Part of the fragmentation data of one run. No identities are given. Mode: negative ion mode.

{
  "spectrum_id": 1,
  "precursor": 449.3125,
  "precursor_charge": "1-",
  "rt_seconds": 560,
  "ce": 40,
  "data": [[71.8316,0.23],[77.6416,0.20],[96.6661,0.19],[101.7291,0.18],[119.7276,0.18],[148.6529,0.17],[205.9069,0.24],[301.7979,1.00],[414.4045,0.19]]
}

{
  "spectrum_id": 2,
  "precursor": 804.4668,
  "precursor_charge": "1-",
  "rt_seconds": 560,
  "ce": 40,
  "data": [[75.9202,0.08],[187.0337,0.08],[301.7826,0.13],[310.8046,0.09],[464.9178,0.08],[479.4834,1.00],[712.4218,0.09],[804.4625,0.36]]
}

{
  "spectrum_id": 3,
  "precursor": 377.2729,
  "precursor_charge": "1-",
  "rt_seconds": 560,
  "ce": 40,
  "data": [[70.4223,0.12],[72.9352,0.09],[108.7258,0.11],[301.7952,1.00]]
}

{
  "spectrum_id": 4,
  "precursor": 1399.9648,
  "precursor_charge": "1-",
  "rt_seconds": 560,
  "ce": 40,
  "data": [[96.9683,0.05],[152.9947,0.45],[227.2018,0.05],[253.2173,0.88],[255.2325,0.07],[279.2330,0.06],[281.2487,0.65],[301.7832,0.15],[389.2108,0.14],[643.4325,0.06],[671.4662,0.44],[699.4937,0.07],[727.4931,0.04],[1399.9637,1.00]]
}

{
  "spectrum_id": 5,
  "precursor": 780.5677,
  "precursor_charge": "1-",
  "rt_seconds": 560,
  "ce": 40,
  "data": [[61.9871,1.00],[87.8823,0.04],[140.8877,0.03],[206.1760,0.04],[773.2943,0.03]]
}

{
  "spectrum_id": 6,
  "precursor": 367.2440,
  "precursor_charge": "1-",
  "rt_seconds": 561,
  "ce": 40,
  "data": [[65.0766,0.72],[69.9605,0.83],[155.0394,0.75],[205.8581,0.89],[289.9507,0.80],[301.7933,1.00]]
}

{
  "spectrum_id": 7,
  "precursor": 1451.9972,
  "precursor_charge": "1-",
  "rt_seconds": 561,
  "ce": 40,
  "data": [[152.9948,0.54],[253.2171,0.30],[279.2332,0.24],[281.2486,0.76],[305.2489,0.16],[389.2101,0.06],[417.2409,0.15],[441.2437,0.06],[671.4668,0.17],[695.4659,0.15],[697.4825,0.17],[699.4994,0.15],[723.4983,0.15],[1451.9944,1.00]]
}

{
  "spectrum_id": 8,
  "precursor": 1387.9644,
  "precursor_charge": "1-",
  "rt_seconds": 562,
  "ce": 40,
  "data": [[152.9953,0.55],[227.2018,0.23],[253.2169,0.41],[255.2323,0.16],[267.2331,0.25],[281.2494,0.48],[295.9683,0.10],[301.8006,0.83],[671.4603,0.15],[685.4781,0.18],[927.8649,0.12],[1359.5437,0.14],[1387.9628,1.00]]
}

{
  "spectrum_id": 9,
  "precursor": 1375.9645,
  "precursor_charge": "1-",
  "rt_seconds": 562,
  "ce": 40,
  "data": [[96.9684,0.05],[152.9950,0.60],[227.2017,0.62],[255.2330,0.63],[281.2492,0.61],[301.7785,0.27],[363.1951,0.09],[391.2244,0.08],[417.2417,0.07],[430.0390,0.04],[645.4506,0.34],[673.4821,0.26],[973.4235,0.04],[1375.9636,1.00]]
}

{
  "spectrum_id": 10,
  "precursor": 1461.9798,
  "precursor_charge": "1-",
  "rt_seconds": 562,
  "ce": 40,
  "data": [[152.9950,0.22],[162.0944,0.03],[253.2169,0.10],[267.2336,0.18],[279.2323,0.17],[281.2488,0.35],[295.2629,0.03],[301.7870,0.04],[467.3798,0.03],[555.5697,0.03],[574.7803,0.04],[924.3163,0.03],[1007.8286,0.03],[1461.9762,1.00]]
}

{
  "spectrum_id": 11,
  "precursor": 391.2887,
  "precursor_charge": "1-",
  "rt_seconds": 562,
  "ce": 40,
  "data": [[59.0126,1.00],[331.2671,0.03]]
}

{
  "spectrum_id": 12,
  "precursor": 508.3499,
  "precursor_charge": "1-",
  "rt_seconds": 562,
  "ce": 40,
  "data": [[59.0128,0.49],[61.9874,1.00],[113.9347,0.38],[301.7598,0.40],[301.7970,0.77]]
}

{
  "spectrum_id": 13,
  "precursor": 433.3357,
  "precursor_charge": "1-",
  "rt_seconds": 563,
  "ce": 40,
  "data": [[59.0125,1.00],[61.9087,0.11],[85.9759,0.13],[180.8088,0.12],[301.7859,0.22]]
}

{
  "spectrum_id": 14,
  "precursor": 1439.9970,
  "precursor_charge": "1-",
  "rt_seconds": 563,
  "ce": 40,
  "data": [[152.9949,0.66],[253.2171,0.20],[267.2332,0.39],[279.2330,0.43],[281.2484,0.75],[403.2247,0.08],[415.2259,0.10],[417.2430,0.10],[671.4650,0.08],[683.4644,0.09],[685.4813,0.26],[697.4813,0.26],[699.5015,0.11],[1439.9923,1.00]]
}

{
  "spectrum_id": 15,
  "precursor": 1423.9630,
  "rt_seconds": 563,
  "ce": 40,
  "data": [[152.9948,0.28],[214.9507,0.03],[227.2024,0.08],[253.2171,0.33],[254.9444,0.05],[255.2326,0.29],[281.2486,0.47],[281.2831,0.03],[301.7935,0.03],[417.2421,0.02],[829.4467,0.03],[831.4540,0.03],[950.7444,0.02],[1423.9583,1.00]]
}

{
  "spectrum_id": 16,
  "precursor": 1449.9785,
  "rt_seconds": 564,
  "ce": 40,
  "data": [[152.9949,0.20],[161.1059,0.04],[161.1220,0.03],[253.1898,0.03],[253.2172,0.33],[254.9441,0.05],[281.2484,0.63],[301.8044,0.02],[310.9695,0.04],[417.2401,0.03],[829.4429,0.04],[857.4734,0.04],[1145.7266,0.02],[1449.9783,1.00]]
}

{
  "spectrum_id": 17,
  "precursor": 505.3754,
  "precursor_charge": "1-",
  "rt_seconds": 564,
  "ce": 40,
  "data": [[59.0125,1.00],[79.9121,0.02],[301.7739,0.03],[301.8069,0.04],[431.4114,0.02],[445.3563,0.09],[460.9063,0.02],[468.2773,0.02]]
}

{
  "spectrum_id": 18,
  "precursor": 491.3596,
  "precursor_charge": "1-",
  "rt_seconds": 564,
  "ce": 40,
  "data": [[67.9867,0.15],[88.0334,0.12],[160.9095,0.12],[193.9084,0.15],[301.7777,1.00],[301.8194,0.29]]
}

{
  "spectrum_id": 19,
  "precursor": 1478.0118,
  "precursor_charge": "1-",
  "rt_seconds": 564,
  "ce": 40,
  "data": [[152.9949,0.66],[253.2183,0.07],[279.2323,0.36],[281.2483,0.88],[301.8096,0.07],[305.2492,0.24],[415.2254,0.10],[417.2401,0.16],[441.2405,0.08],[697.4747,0.18],[699.4981,0.15],[721.4848,0.19],[723.4958,0.21],[1478.0060,1.00]]
}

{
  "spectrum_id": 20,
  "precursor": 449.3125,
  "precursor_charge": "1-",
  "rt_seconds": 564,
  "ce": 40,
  "data": [[62.0798,0.31],[118.9061,0.28],[162.9916,0.27],[241.1247,0.30],[301.8062,1.00]]
}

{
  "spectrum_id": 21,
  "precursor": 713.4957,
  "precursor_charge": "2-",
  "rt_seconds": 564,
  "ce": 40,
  "data": [[152.9949,0.13],[253.2174,0.32],[281.2486,1.00],[282.2518,0.08],[301.7871,0.06],[389.2126,0.06],[399.2849,0.04],[417.2418,0.12],[422.9240,0.03],[713.4896,0.04],[834.3993,0.04],[877.1574,0.04],[1145.7566,0.04],[1276.1357,0.03]]
}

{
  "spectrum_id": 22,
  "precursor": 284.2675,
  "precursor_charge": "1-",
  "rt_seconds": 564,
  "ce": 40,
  "data": [[80.5897,0.04],[89.3260,0.04],[270.3634,0.05],[270.3982,0.05],[284.2673,1.00]]
}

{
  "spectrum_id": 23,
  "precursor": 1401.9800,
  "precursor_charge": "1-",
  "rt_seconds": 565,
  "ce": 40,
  "data": [[96.9684,0.06],[152.9948,0.54],[227.2015,0.16],[253.2173,0.44],[255.2329,0.40],[281.2486,0.73],[389.2099,0.07],[391.2254,0.09],[417.2411,0.11],[645.4505,0.12],[671.4666,0.28],[673.4819,0.28],[699.4976,0.11],[1401.9778,1.00]]
}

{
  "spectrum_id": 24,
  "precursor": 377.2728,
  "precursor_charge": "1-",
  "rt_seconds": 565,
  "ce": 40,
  "data": [[60.8384,0.27],[89.7227,0.29],[106.7168,0.30],[182.8171,0.30],[236.3801,0.34],[301.7785,1.00],[301.8208,0.47]]
}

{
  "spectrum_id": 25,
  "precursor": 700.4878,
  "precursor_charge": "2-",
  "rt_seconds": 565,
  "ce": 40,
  "data": [[152.9946,0.17],[227.2012,0.11],[253.2169,0.27],[255.2335,0.22],[281.2148,0.06],[281.2487,1.00],[281.2827,0.08],[282.2524,0.05],[389.2098,0.06],[391.2248,0.07],[417.2404,0.12],[700.4920,0.05],[722.5789,0.05],[1119.6987,0.06]]
}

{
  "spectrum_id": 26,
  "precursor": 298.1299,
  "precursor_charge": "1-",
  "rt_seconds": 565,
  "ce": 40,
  "data": [[60.9738,0.37],[63.9131,0.04],[77.9638,0.06],[103.9324,0.05],[166.0317,0.13],[183.0103,0.05],[184.0428,1.00],[203.9714,0.06],[298.1267,0.11]]
}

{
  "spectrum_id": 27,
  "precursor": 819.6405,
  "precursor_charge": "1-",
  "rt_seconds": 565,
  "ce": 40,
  "data": [[106.9598,0.19],[258.9861,0.19],[301.7866,0.36],[395.8308,0.19],[627.5195,1.00],[759.6146,0.29]]
}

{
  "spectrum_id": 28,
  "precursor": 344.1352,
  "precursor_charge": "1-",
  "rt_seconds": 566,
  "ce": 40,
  "data": [[83.1099,0.45],[235.9991,0.50],[264.0793,0.48],[273.9419,0.40],[301.7932,1.00]]
}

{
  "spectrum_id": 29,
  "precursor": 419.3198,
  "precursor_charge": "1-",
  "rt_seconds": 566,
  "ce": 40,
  "data": [[59.0128,1.00],[63.0299,0.38],[64.3331,0.31],[75.9557,0.31],[217.4732,0.34]]
}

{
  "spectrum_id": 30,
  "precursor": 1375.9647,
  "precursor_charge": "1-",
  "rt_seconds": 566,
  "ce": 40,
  "data": [[96.9683,0.05],[152.9949,0.58],[227.2012,0.35],[253.2175,0.11],[255.2328,0.71],[281.2487,0.43],[301.8003,0.04],[363.1945,0.06],[381.2057,0.04],[391.2248,0.12],[417.2407,0.06],[645.4515,0.32],[673.4814,0.31],[1375.9625,1.00]]
}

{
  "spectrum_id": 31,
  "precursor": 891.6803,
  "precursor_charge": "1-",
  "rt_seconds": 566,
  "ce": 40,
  "data": [[81.9086,0.32],[87.8731,0.27],[218.8841,0.35],[225.8432,0.33],[247.1826,0.39],[287.0369,0.31],[301.8092,0.89],[436.1506,0.30],[478.8234,0.35],[699.5643,1.00],[741.6014,0.42]]
}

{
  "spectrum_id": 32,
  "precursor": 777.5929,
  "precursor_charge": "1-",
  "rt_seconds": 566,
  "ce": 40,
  "data": [[59.0126,0.44],[102.0269,0.23],[189.2406,0.22],[256.3055,0.28],[301.7844,0.29],[421.4617,0.24],[501.3354,0.25],[627.5211,1.00],[717.5722,0.55]]
}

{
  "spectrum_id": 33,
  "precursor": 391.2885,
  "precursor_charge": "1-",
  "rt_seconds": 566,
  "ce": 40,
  "data": [[59.0126,1.00],[301.8023,0.02]]
}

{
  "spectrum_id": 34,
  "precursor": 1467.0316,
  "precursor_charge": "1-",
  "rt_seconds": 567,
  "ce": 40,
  "data": [[152.9949,0.64],[253.2163,0.29],[254.2222,0.10],[267.2333,0.24],[279.2310,0.10],[281.2484,1.00],[282.2518,0.23],[305.2494,0.12],[417.2411,0.09],[685.4853,0.10],[686.4870,0.14],[711.4972,0.08],[723.4999,0.10],[724.4988,0.09]]
}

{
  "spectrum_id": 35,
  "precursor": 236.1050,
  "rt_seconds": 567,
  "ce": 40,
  "data": [[71.1016,0.13],[127.8702,0.15],[177.0914,0.47],[192.1152,0.16],[236.1043,1.00]]
}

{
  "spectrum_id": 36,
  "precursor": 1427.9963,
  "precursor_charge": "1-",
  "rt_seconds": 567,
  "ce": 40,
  "data": [[152.9948,0.43],[253.2171,0.47],[281.2485,0.93],[389.2100,0.10],[407.2202,0.03],[417.2413,0.16],[435.2514,0.04],[671.4666,0.35],[699.4977,0.34],[727.4919,0.03],[755.5229,0.03],[807.4611,0.04],[835.4926,0.03],[1427.9957,1.00]]
}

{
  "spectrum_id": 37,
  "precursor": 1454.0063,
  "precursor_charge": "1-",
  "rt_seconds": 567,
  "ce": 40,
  "data": [[152.9949,0.43],[253.2172,0.11],[254.2201,0.03],[279.2331,0.31],[281.2485,0.83],[282.2523,0.08],[301.7839,0.16],[307.2635,0.05],[415.2257,0.04],[417.2402,0.14],[671.4740,0.03],[697.4802,0.20],[699.4990,0.20],[1454.0074,1.00]]
}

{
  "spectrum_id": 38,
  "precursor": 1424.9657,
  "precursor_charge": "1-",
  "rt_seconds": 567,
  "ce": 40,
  "data": [[134.9832,0.02],[152.9949,0.23],[227.2013,0.08],[228.2030,0.02],[253.2179,0.15],[254.2207,0.06],[254.9444,0.04],[255.2331,0.17],[256.2356,0.06],[281.2485,0.37],[282.2512,0.10],[829.4454,0.03],[831.4535,0.02],[1424.9639,1.00]]
}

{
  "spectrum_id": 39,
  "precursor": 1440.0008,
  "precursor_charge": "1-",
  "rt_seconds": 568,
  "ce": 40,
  "data": [[152.9947,1.00],[253.2171,0.42],[267.2335,0.45],[279.2328,0.35],[281.2487,0.91],[282.2510,0.30],[301.8065,0.16],[319.1742,0.11],[403.2242,0.14],[686.4875,0.16],[697.4861,0.15],[698.4919,0.15],[711.4974,0.13],[796.8348,0.11]]
}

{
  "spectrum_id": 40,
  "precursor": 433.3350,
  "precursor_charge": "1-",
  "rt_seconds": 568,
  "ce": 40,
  "data": [[59.0126,1.00],[208.7776,0.11],[312.1118,0.13],[338.1606,0.12]]
}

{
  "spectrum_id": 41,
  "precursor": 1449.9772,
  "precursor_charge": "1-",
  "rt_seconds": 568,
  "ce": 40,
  "data": [[134.9846,0.02],[152.9949,0.21],[161.1057,0.03],[161.1231,0.02],[214.9518,0.02],[253.2173,0.29],[254.9444,0.03],[281.2487,0.62],[310.9705,0.02],[417.2406,0.02],[829.4395,0.04],[857.4730,0.04],[1449.9780,1.00]]
}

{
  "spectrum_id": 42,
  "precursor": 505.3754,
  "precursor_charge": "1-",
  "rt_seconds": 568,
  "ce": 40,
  "data": [[59.0125,1.00],[301.7736,0.02],[331.2657,0.02],[445.3550,0.08]]
}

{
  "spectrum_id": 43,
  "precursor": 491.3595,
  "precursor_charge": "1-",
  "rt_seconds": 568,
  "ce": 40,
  "data": [[64.0114,0.14],[280.1776,0.14],[301.7645,0.37],[301.8081,1.00],[350.0037,0.13]]
}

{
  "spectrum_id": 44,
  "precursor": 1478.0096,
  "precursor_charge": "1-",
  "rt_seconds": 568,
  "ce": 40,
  "data": [[152.9948,0.48],[279.2322,0.09],[281.2485,1.00],[282.2517,0.03],[301.7919,0.07],[303.2327,0.10],[417.2418,0.17],[435.2551,0.06],[439.2244,0.05],[699.4986,0.26],[721.4819,0.22],[723.4999,0.05],[777.5037,0.04],[1478.0082,0.87]]
}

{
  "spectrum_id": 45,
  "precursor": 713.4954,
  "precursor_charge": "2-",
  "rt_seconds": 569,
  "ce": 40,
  "data": [[152.9948,0.14],[253.2171,0.30],[254.2209,0.02],[281.2486,1.00],[282.2526,0.07],[389.2109,0.05],[417.2408,0.13],[581.3696,0.03],[713.4943,0.03],[1145.7308,0.04]]
}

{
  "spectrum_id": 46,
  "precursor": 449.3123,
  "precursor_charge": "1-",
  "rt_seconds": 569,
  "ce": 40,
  "data": [[59.7102,0.25],[62.4096,0.24],[121.0113,0.23],[134.6732,0.22],[147.5327,0.24],[301.7921,1.00],[331.2340,0.24],[398.5166,0.23]]
}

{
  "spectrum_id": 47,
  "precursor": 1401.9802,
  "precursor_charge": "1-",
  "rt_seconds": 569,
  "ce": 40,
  "data": [[96.9683,0.06],[152.9948,0.56],[227.2012,0.17],[253.2171,0.41],[255.2327,0.41],[281.2484,0.78],[389.2096,0.07],[391.2254,0.07],[417.2412,0.12],[645.4510,0.14],[671.4665,0.24],[673.4818,0.25],[699.4979,0.14],[1401.9781,1.00]]
}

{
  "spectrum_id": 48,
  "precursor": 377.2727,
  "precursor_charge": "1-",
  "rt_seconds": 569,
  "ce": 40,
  "data": [[57.2988,0.25],[64.4348,0.23],[74.8300,0.26],[121.3090,0.31],[301.7958,1.00]]
}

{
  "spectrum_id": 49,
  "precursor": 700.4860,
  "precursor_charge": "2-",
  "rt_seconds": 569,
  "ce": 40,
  "data": [[128.4662,0.04],[135.7593,0.05],[152.9946,0.20],[227.2010,0.09],[253.2166,0.24],[255.2328,0.23],[281.2486,1.00],[282.2536,0.10],[417.2399,0.05],[484.4571,0.05],[679.7871,0.05]]
}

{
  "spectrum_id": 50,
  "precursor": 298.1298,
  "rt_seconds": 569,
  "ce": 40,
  "data": [[60.9737,0.36],[72.8839,0.04],[148.0209,0.05],[158.8677,0.04],[164.0165,0.07],[166.0319,0.24],[182.0271,0.08],[184.0425,1.00],[207.2115,0.05],[298.1282,0.12]]
}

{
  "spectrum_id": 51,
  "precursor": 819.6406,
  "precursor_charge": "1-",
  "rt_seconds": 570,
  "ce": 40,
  "data": [[68.0708,0.15],[301.7949,0.30],[627.5262,1.00],[759.6172,0.46]]
}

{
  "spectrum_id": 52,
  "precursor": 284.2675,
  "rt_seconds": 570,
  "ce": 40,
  "data": [[59.1414,0.05],[70.4216,0.05],[70.8697,0.04],[99.7956,0.04],[284.2677,1.00]]
}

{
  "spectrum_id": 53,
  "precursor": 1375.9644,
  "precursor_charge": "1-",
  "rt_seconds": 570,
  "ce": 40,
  "data": [[96.9682,0.07],[152.9951,0.59],[227.2015,0.24],[253.2185,0.27],[255.2334,0.86],[281.2491,0.47],[301.7713,0.27],[301.8147,0.22],[391.2235,0.15],[645.4484,0.32],[673.4822,0.28],[701.5052,0.06],[1106.2123,0.07],[1375.9662,1.00]]
}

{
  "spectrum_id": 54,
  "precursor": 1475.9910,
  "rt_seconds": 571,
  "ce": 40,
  "data": [[152.9950,0.23],[163.9969,0.04],[214.9514,0.02],[253.2178,0.03],[254.9448,0.03],[279.2331,0.25],[281.2482,0.57],[301.7707,0.04],[301.8125,0.03],[307.2639,0.02],[855.4526,0.04],[857.4724,0.05],[1140.3217,0.02],[1475.9922,1.00]]
}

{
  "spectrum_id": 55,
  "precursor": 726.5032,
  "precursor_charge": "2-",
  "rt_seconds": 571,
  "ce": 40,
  "data": [[124.9012,0.03],[152.9949,0.13],[253.2179,0.05],[279.2329,0.24],[281.2487,1.00],[282.2509,0.05],[301.7987,0.05],[360.9193,0.03],[415.2253,0.06],[417.2413,0.11],[462.2889,0.11],[521.5008,0.03],[594.3853,0.08],[1171.7697,0.04]]
}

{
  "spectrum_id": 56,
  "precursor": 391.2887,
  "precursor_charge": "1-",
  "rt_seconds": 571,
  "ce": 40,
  "data": [[59.0125,1.00]]
}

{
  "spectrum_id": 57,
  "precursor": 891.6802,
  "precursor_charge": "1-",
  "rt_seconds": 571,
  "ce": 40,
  "data": [[129.1493,0.25],[145.9757,0.27],[301.7847,0.73],[336.8449,0.27],[336.9619,0.27],[388.7917,0.28],[435.4478,0.26],[470.7929,0.28],[542.8803,0.31],[699.5622,1.00],[741.6040,0.44],[831.6583,0.64]]
}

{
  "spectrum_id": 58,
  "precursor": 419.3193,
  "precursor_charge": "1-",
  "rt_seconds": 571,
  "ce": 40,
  "data": [[59.0125,1.00],[266.3273,0.42],[301.8070,0.49],[402.7241,0.44],[406.9696,0.42]]
}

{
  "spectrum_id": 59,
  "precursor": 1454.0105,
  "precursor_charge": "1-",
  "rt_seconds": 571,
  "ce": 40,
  "data": [[152.9948,0.52],[253.2170,0.05],[279.2329,0.44],[281.2484,1.00],[307.2645,0.03],[415.2251,0.09],[417.2412,0.16],[435.2517,0.04],[671.4659,0.03],[697.4822,0.32],[699.4980,0.32],[833.4754,0.03],[835.4913,0.04],[1454.0106,0.90]]
}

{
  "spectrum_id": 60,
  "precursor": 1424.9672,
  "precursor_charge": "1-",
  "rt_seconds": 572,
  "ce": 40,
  "data": [[152.9943,0.22],[214.9518,0.06],[227.2020,0.05],[253.2181,0.14],[254.2201,0.06],[254.9428,0.07],[255.1017,0.04],[255.2333,0.19],[281.2486,0.37],[282.2529,0.15],[301.7994,0.08],[521.8243,0.05],[554.6151,0.05],[1424.9625,1.00]]
}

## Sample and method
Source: Homo sapiens; Rickettsia parkeri
Instrument: Thermo Q Exactive HF hybrid Orbitrap
Study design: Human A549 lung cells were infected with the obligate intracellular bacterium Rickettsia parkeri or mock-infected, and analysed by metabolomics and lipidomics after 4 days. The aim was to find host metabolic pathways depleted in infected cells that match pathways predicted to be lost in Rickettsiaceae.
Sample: material: A549 cells; treatment: Rickettsia parkeri infection; time: 4 days; strain: A549
Study: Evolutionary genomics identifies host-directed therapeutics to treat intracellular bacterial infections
